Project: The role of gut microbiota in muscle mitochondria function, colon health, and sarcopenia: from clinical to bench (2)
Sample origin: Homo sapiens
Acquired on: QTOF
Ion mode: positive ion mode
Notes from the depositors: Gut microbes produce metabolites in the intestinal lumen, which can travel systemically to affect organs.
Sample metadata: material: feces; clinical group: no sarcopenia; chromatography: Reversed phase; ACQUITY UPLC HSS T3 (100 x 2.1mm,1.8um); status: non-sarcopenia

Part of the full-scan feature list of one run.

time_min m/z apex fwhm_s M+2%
7.07 493.314 3.9e2 9 -
7.07 332.280 9.5e2 3 -
7.07 155.107 4.5e2 9 -
7.07 491.298 3.3e2 4 -
7.07 417.338 3.3e2 2 -
7.08 287.139 1.6e3 4 -
7.08 470.384 1.4e3 7 -
7.08 533.254 1.1e3 3 -
7.08 416.351 7.7e2 8 -
7.08 488.336 7.0e2 3 -
7.08 475.339 5.1e2 2 -
7.08 279.232 3.3e2 8 -
7.08 655.276 3.0e2 2 -
7.08 297.242 3.0e2 2 -
7.08 533.307 2.6e2 3 -
7.10 425.337 9.4e2 3 -
7.10 505.356 2.5e2 2 -
7.11 189.091 7.7e2 3 -
7.11 375.336 6.7e2 4 -
7.11 367.245 4.3e2 7 -
7.11 364.269 3.2e2 19 -
7.12 311.221 6.0e2 43 -
7.12 274.145 4.6e2 2 -
7.13 358.295 1.3e3 5 -
7.13 237.184 3.1e2 3 -
7.14 447.319 1.2e3 3 -
7.14 346.258 7.8e2 44 -
7.14 349.198 3.5e2 18 -
7.14 286.238 2.7e2 2 -
7.15 403.187 9.9e2 3 -
7.15 473.145 4.3e2 2 -
7.15 453.160 3.9e2 2 -
7.16 451.163 1.4e3 3 -
7.16 330.207 1.0e3 3 -
7.16 615.313 6.4e2 4 -
7.16 253.216 5.6e2 30 -
7.17 351.214 7.7e2 24 -
7.17 409.256 6.1e2 5 -
7.17 337.235 5.7e2 4 -
7.17 328.190 4.4e2 3 -
